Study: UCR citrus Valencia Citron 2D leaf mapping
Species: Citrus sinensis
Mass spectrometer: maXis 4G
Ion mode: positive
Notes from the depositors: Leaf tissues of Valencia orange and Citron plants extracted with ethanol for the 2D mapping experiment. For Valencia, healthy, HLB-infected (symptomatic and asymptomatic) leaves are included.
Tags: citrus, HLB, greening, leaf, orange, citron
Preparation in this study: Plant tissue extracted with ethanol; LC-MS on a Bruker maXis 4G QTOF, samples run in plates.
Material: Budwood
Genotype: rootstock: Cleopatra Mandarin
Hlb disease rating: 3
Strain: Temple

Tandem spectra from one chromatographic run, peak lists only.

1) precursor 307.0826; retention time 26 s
76.038 11
84.043 14
85.028 11
127.037 19
130.048 44
130.086 8
131.016 6
131.044 18
132.103 9
141.044 5
144.074 6
149.060 5
176.090 14
177.033 18
179.050 10
180.051 6
183.051 5
189.027 6
199.071 7
217.004 7
231.041 21
235.020 13
241.080 6
257.075 10
290.062 9
291.068 9
305.118 100
307.082 46

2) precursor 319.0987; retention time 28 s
126.048 3
129.102 7
132.102 14
138.051 4
138.088 7
139.040 4
145.048 7
156.062 3
157.067 3
161.013 6
163.044 5
171.024 6
176.040 8
178.023 4
179.055 4
185.225 4
203.028 4
203.080 4
227.067 4
247.044 4
257.063 3
261.059 4
268.056 3
272.039 5
295.085 4
310.974 4
317.206 5
319.097 100

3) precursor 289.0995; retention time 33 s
106.051 22
121.065 24
127.034 100
139.902 33
145.038 27
150.092 27
157.125 22
179.041 34
185.040 84
186.048 25
193.041 24
197.063 21
199.981 24
203.043 23
209.951 32
215.147 29
219.966 26
220.050 24
229.086 29
234.957 21
242.054 21
246.810 33
257.079 30
263.963 22
268.079 23
269.084 24
276.005 26
285.048 35

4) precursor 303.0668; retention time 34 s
96.043 5
121.036 4
124.036 5
127.041 6
140.074 14
143.033 6
151.997 6
152.051 5
175.039 4
187.101 5
202.003 7
205.049 7
215.098 5
221.004 6
221.077 6
228.075 7
245.028 6
251.995 6
259.094 25
260.101 12
261.063 5
264.019 5
266.988 5
271.054 5
279.050 6
301.117 6
301.171 5
303.067 100

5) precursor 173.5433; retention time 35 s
87.045 3
119.018 11
121.037 5
124.988 5
125.006 3
128.021 9
143.004 3
150.013 5
157.041 5
161.011 8
162.035 29
170.975 4
171.041 100

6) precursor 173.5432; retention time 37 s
119.867 4
128.030 3
133.015 4
161.043 4
162.035 13
162.187 4
171.041 100

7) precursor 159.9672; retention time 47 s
84.078 22
99.080 23
105.064 19
113.964 100
114.972 16
115.049 14
116.057 43
118.944 31
120.057 26
120.080 27
133.064 38
133.982 68
141.051 21
142.983 51
143.076 30
153.952 29
159.970 27

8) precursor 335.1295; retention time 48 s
103.049 2
104.067 2
136.078 3
144.103 10
147.085 2
151.062 3
160.074 3
172.077 2
173.132 3
175.041 3
179.015 2
190.947 2
192.913 2
216.034 2
219.016 4
227.968 3
246.983 7
252.983 3
256.214 3
271.033 2
278.909 4
286.054 3
291.056 3
302.075 3
317.162 5
333.049 2
333.118 11
335.130 100

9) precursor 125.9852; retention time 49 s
83.049 8
84.958 100
102.970 10
109.063 6
124.020 9
125.985 11

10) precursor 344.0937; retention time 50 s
125.059 17
126.035 19
138.051 83
145.056 15
152.047 22
166.084 23
178.042 14
182.042 100
183.089 19
185.040 14
196.039 19
212.889 15
227.064 19
262.004 14
264.912 33
278.888 15
284.924 17
287.002 14
287.059 22
298.890 14
301.071 16
307.096 19
309.175 14
321.005 17
323.071 16
328.145 17
342.079 14
342.115 30

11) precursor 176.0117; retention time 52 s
100.989 19
106.990 16
115.042 17
116.971 14
137.010 27
140.012 25
145.012 25
145.034 32
148.973 29
152.044 25
156.958 23
157.964 15
158.004 41
158.967 41
166.022 56
166.981 19
167.972 21
169.996 18
170.964 16
174.021 13
176.012 100

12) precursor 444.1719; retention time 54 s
94.063 10
111.081 9
127.038 10
133.027 20
136.062 56
137.058 10
159.022 8
193.050 19
231.056 11
248.017 9
257.021 10
269.079 14
276.973 9
277.000 9
281.076 9
282.126 11
285.122 9
345.009 9
374.982 10
375.050 13
390.114 14
397.127 10
401.202 11
404.039 14
417.085 17
426.158 11
442.134 10
444.167 100

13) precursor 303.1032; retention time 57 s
86.098 6
98.975 7
119.050 8
141.064 6
156.068 15
164.004 8
184.057 14
213.014 7
218.022 7
220.028 6
230.924 9
237.033 6
245.019 6
255.936 8
257.089 10
258.917 7
259.064 8
259.095 37
262.779 8
272.929 10
281.036 8
284.967 9
287.051 6
288.067 14
299.044 19
300.910 7
301.080 7
303.103 100

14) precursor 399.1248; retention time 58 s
121.067 11
143.005 14
145.038 10
147.044 11
157.050 16
158.999 12
165.072 11
174.960 11
193.131 22
221.033 11
221.063 19
221.194 12
237.155 18
255.886 16
260.008 11
267.924 11
268.999 12
301.020 15
329.054 13
330.142 11
337.099 22
351.022 19
374.954 15
382.874 21
385.096 14
392.076 15
397.197 20
399.121 100

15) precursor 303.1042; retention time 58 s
105.034 2
113.059 3
140.074 3
175.008 2
184.039 2
184.056 2
202.026 2
207.034 4
210.069 3
221.040 2
234.946 2
237.029 2
244.939 3
253.029 3
254.951 3
257.286 3
259.067 4
259.093 20
260.111 5
268.956 3
270.021 3
276.932 2
289.068 2
295.051 3
299.048 4
301.127 20
301.297 3
303.103 100

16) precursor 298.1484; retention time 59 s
85.023 7
99.081 8
100.935 7
101.057 35
105.036 10
119.069 100
133.099 7
135.026 5
152.055 11
153.036 8
158.923 8
170.079 9
175.037 8
176.062 16
182.075 10
200.015 10
205.014 10
229.021 7
232.025 6
250.103 9
254.966 12
261.128 6
268.044 9
272.958 11
277.021 7
280.983 11
288.896 9
292.975 11

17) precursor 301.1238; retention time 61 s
99.044 8
116.070 9
117.034 8
124.076 11
128.957 9
151.046 10
170.976 9
172.989 9
189.076 8
193.051 8
196.054 10
214.981 9
217.085 8
219.008 9
234.097 11
245.114 11
258.219 6
259.064 13
259.101 22
260.063 13
263.014 11
278.198 15
280.018 9
285.107 10
289.035 19
301.126 100

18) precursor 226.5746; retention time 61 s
83.046 28
117.981 42
122.033 21
125.063 22
126.942 31
147.044 21
152.031 27
155.090 25
156.955 20
158.071 22
159.044 25
168.054 27
168.944 27
174.986 44
175.038 74
181.989 25
183.079 19
184.965 100
185.057 22
186.955 19
189.012 32
197.020 21
201.058 22
204.963 19
207.986 26
213.052 55
214.065 35
215.068 24

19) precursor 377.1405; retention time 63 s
118.037 5
127.037 19
128.047 6
146.053 5
147.039 12
151.035 6
179.030 4
184.078 4
192.981 4
213.011 4
216.088 6
222.039 4
224.129 4
228.026 4
231.047 10
249.059 4
253.080 7
261.049 5
264.911 7
279.036 5
285.064 4
310.044 6
340.147 4
351.034 4
354.994 4
356.892 5
375.435 6
377.138 100

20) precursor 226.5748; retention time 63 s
81.033 31
113.963 17
127.025 29
131.049 22
145.015 27
154.028 19
158.971 23
159.043 45
159.961 18
162.053 18
171.032 27
175.033 100
184.967 83
186.947 24
186.962 26
187.038 31
189.048 29
197.054 25
198.058 31
201.045 19
201.087 31
202.871 32
206.060 30
206.974 27
213.049 19
214.057 26
219.005 19
225.033 29

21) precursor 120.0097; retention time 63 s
78.983 26
84.960 10
96.994 50
120.011 100

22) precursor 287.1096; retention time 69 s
110.979 11
111.043 9
113.046 14
123.043 13
124.078 11
129.013 8
133.025 9
150.065 7
153.044 10
157.902 10
206.977 11
210.083 10
213.066 9
215.047 9
223.130 17
225.039 8
232.019 9
243.050 11
244.916 9
245.033 11
248.877 12
266.054 8
267.006 10
269.137 9
275.055 24
281.037 8
285.280 9
287.108 100

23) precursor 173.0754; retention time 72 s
110.056 6
125.989 4
127.070 100
131.015 5
132.000 3
141.071 4
143.952 3
150.009 6
150.071 40
151.075 7
153.066 4
164.065 4
165.068 15

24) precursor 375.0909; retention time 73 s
86.097 5
105.032 13
109.030 6
109.058 5
126.932 5
127.037 100
128.040 9
137.056 6
138.969 5
147.042 5
193.048 9
198.062 5
227.182 5
231.046 7
237.976 5
245.058 5
271.003 5
272.097 5
280.027 5
289.051 5
304.940 5
319.021 5
328.167 4
331.031 7
331.105 8
337.053 14
340.093 5
375.087 50

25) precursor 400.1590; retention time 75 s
83.047 2
121.063 37
122.066 2
127.037 2
145.051 1
152.105 18
153.106 2
187.062 2
314.158 3
356.170 6
357.180 1
400.159 100

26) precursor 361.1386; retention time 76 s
83.050 10
84.959 10
140.044 11
151.037 17
155.071 12
183.078 15
195.023 11
199.056 16
204.052 10
207.081 31
211.078 12
220.052 11
235.077 32
237.096 12
238.070 17
239.071 22
252.098 17
253.088 12
254.115 16
262.059 12
281.079 17
298.105 26
299.106 13
333.013 13
343.126 28
354.663 13
359.098 12
361.137 100

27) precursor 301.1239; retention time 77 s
85.017 5
99.045 9
109.028 6
121.064 20
145.024 6
145.048 11
163.059 11
175.075 4
176.040 5
186.975 5
205.047 5
205.087 8
214.051 4
223.011 5
226.121 4
229.039 4
229.086 8
230.020 4
232.971 5
234.072 5
246.080 4
253.005 5
255.018 5
255.039 5
259.094 7
269.047 6
299.189 6
301.124 100

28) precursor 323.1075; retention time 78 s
89.064 7
106.019 7
119.048 5
141.032 6
143.071 6
145.049 9
145.090 5
151.036 5
158.108 5
159.099 10
162.074 8
163.040 6
163.095 10
174.053 4
193.045 5
213.031 6
223.050 7
229.047 5
233.027 5
239.148 4
259.091 5
267.103 8
268.043 5
281.079 11
299.181 5
312.665 5
321.130 5
323.111 100

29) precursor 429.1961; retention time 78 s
106.030 15
119.070 13
135.068 22
147.048 40
150.088 67
152.835 13
154.048 13
172.035 14
177.054 100
187.067 16
252.307 16
257.074 14
263.102 13
265.129 13
267.189 13
272.831 14
280.120 15
316.090 17
331.171 13
335.132 14
341.134 13
344.131 14
349.082 14
356.055 14
408.064 13
412.194 17
425.110 14
427.209 81

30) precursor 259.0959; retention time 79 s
79.056 3
84.078 4
129.102 11
130.099 3
147.039 4
179.081 3
181.070 4
186.062 3
189.055 6
193.085 3
194.125 3
195.110 4
196.033 3
201.052 6
203.075 4
204.072 3
205.049 4
211.021 3
217.049 4
218.051 3
227.072 13
228.040 3
228.058 3
229.052 13
231.098 4
244.077 7
245.117 4
259.095 100

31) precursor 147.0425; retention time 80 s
118.040 6
118.930 6
119.048 27
129.122 8
130.003 8
136.950 4
145.001 5
147.041 100

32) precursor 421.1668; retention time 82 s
85.028 6
105.030 9
121.104 8
135.085 8
137.061 16
154.084 6
165.085 10
182.044 7
192.042 7
223.127 6
223.180 10
227.084 7
237.030 10
249.024 6
269.080 7
273.038 10
288.114 6
332.057 7
337.056 6
355.046 8
365.435 7
383.116 7
406.186 8
418.111 8
419.098 10
419.165 15
419.235 8
421.169 100

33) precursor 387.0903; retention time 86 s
105.030 4
107.047 4
117.032 4
127.041 3
145.027 18
149.059 5
177.053 100
178.056 11
209.069 4
343.097 3
385.113 5
387.087 55

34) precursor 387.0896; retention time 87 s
105.034 29
107.046 30
117.099 14
127.039 18
143.068 18
145.052 16
153.089 27
159.029 17
168.054 15
177.053 100
178.059 15
202.937 16
207.143 26
209.152 18
210.125 21
221.076 17
225.144 49
227.163 17
250.101 13
265.011 14
281.040 19
292.999 15
339.022 26
356.134 18
378.191 15
385.036 13
385.147 29
387.084 60

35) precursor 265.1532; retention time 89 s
89.104 5
145.027 37
148.085 3
149.060 6
150.091 3
164.041 3
170.030 5
177.053 100
178.026 4
178.057 7
184.050 3
201.043 4
207.127 4
217.086 5
243.062 3
246.056 3
250.122 4
257.062 4
265.151 56

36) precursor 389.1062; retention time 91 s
85.028 3
103.037 4
117.029 3
127.039 7
129.017 4
145.025 10
145.047 6
147.045 4
149.060 4
159.028 3
165.051 5
177.053 100
178.056 15
183.067 4
189.038 4
207.065 13
231.063 5
249.071 9
343.139 3
353.081 5
387.127 11
387.158 8

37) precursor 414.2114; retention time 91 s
85.028 3
110.060 4
112.078 4
113.022 3
121.065 11
130.085 10
136.059 28
137.047 3
145.086 3
152.103 3
174.076 26
175.058 4
175.077 3
177.051 9
203.069 3
205.121 3
263.109 3
271.093 3
272.008 2
281.118 2
287.109 3
316.093 3
368.109 3
396.191 6
398.162 3
412.094 22
412.143 15
414.211 100

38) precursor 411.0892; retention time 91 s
96.052 5
109.027 6
115.039 5
121.063 11
121.100 6
127.035 7
130.083 7
136.060 32
144.054 5
145.031 12
162.053 20
167.069 7
174.076 22
175.059 5
177.056 26
187.019 5
199.035 24
219.015 8
229.136 5
231.049 5
233.026 38
235.105 7
307.098 7
309.864 7
367.096 11
396.209 6
409.073 100
411.089 93

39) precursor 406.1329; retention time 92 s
85.028 8
105.018 13
109.028 6
117.033 6
127.033 10
134.034 5
141.056 9
145.028 21
145.047 17
146.025 5
147.043 8
167.073 5
177.053 100
178.051 9
179.067 5
179.104 5
208.140 5
219.022 9
223.059 5
231.053 16
233.024 6
249.076 13
309.028 6
353.089 7
391.060 5
404.121 8
404.162 6
406.137 12

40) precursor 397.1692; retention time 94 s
83.050 85
95.084 18
99.042 17
101.059 43
109.021 13
119.055 19
127.039 32
131.064 17
131.104 15
145.046 54
147.042 12
149.021 16
177.055 57
187.060 31
196.076 13
238.088 12
245.028 13
245.060 14
245.100 100
246.095 14
263.109 26
309.077 16
311.080 15
330.065 14
353.062 22
353.084 20
395.102 18
395.141 20

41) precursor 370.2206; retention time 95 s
99.046 8
105.021 11
105.027 14
127.036 7
130.083 63
131.092 11
133.101 10
145.046 8
145.074 6
145.096 8
147.044 11
149.063 10
157.097 7
167.070 13
177.054 56
207.068 6
215.022 7
231.045 10
249.054 13
256.108 6
267.106 7
277.052 6
285.010 7
305.120 7
308.094 8
329.119 12
352.650 7
370.222 100

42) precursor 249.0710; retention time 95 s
86.099 22
87.041 27
98.060 22
99.076 23
111.005 23
116.985 22
127.036 67
128.027 34
135.021 30
145.025 35
145.054 37
146.057 21
147.026 21
157.073 24
158.059 28
160.970 21
161.059 84
175.039 22
177.051 67
185.071 27
188.067 55
195.101 24
200.040 30
201.039 25
203.072 100
210.019 21
230.083 23
238.080 95

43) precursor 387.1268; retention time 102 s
105.032 37
137.063 23
138.055 29
145.046 52
146.056 13
149.061 19
149.096 22
169.013 15
170.074 13
177.053 100
178.058 30
187.073 17
205.041 13
207.067 20
207.138 17
211.086 19
227.090 32
227.163 18
229.086 14
231.047 29
249.057 13
273.116 14
305.087 24
307.209 15
343.022 15
381.049 14
385.148 16
387.124 89

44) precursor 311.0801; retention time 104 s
77.036 5
88.036 5
91.050 9
105.032 23
129.055 5
140.982 4
161.091 7
177.036 4
177.062 6
178.039 5
181.082 5
186.982 5
189.006 6
193.047 22
203.021 6
219.013 7
222.090 5
223.996 5
237.027 7
251.991 6
253.098 5
270.005 7
275.090 6
279.062 100
280.064 5
285.022 8
288.061 23
297.071 13

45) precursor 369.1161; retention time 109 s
81.039 13
85.028 15
97.065 14
101.057 32
109.027 29
121.063 32
123.114 18
127.038 100
129.101 12
145.048 29
187.071 12
203.070 20
207.065 19
211.068 14
211.154 16
227.089 13
229.084 59
231.052 27
243.856 16
245.100 64
247.106 15
263.111 19
325.114 14
350.055 16
353.103 28
367.124 21
367.287 16
369.115 18

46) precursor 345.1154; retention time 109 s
88.008 12
106.036 11
125.058 11
145.050 15
154.089 13
155.060 10
163.109 19
167.068 14
167.102 11
177.050 17
211.081 11
219.015 10
220.067 14
222.079 11
238.032 12
238.129 13
261.048 11
279.040 11
301.061 11
311.010 11
312.082 11
313.070 13
319.044 12
326.063 17
343.070 15
343.106 11
343.156 20
345.114 100

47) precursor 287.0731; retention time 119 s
99.043 8
131.006 6
147.042 10
147.831 7
167.022 13
167.057 6
175.036 15
176.073 7
178.013 13
197.076 7
202.985 6
207.066 25
220.059 7
221.043 8
226.037 10
229.085 6
234.948 7
237.030 8
244.061 7
248.299 7
254.792 9
263.111 8
267.194 13
269.135 8
275.077 7
280.049 7
280.094 6
287.073 100

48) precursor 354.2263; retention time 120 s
98.973 3
125.063 3
130.085 100
131.089 8
132.090 5
147.042 5
147.115 3
151.072 4
175.078 3
207.035 4
207.063 12
208.068 5
225.025 3
230.031 6
252.016 4
259.033 3
266.046 7
279.879 4
281.050 16
287.046 9
309.076 4
310.083 4
321.058 5
332.065 22
334.073 5
341.073 7
345.690 3
354.228 94

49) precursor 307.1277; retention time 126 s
150.989 6
153.016 6
176.038 6
178.086 11
196.035 7
197.109 6
202.084 10
213.045 7
216.081 7
216.098 6
218.052 6
219.070 7
219.115 6
220.092 7
226.951 6
230.089 7
238.054 6
243.106 8
244.096 9
247.110 14
256.108 6
265.112 6
277.064 7
287.127 11
288.053 6
289.113 29
305.113 6
307.125 100

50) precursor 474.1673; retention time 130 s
121.098 6
126.023 7
127.032 35
145.046 4
149.094 4
150.097 4
165.127 5
175.037 13
177.054 9
185.096 87
186.100 25
187.106 4
203.070 41
204.075 4
207.064 9
207.134 16
208.139 6
209.150 8
222.117 5
223.122 5
225.148 4
230.095 5
231.047 5
250.071 5
430.178 100
431.174 18
471.181 8
474.167 57

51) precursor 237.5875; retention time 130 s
83.086 7
86.002 4
95.046 3
105.033 4
107.083 4
127.031 36
131.053 6
135.039 4
138.035 4
147.079 4
175.043 15
177.005 8
186.105 32
187.034 15
187.114 8
195.072 5
200.045 4
201.006 4
203.069 100
204.071 18
206.054 5
212.080 4
225.038 4
225.073 14
228.056 4
230.094 47
230.992 4
236.054 5
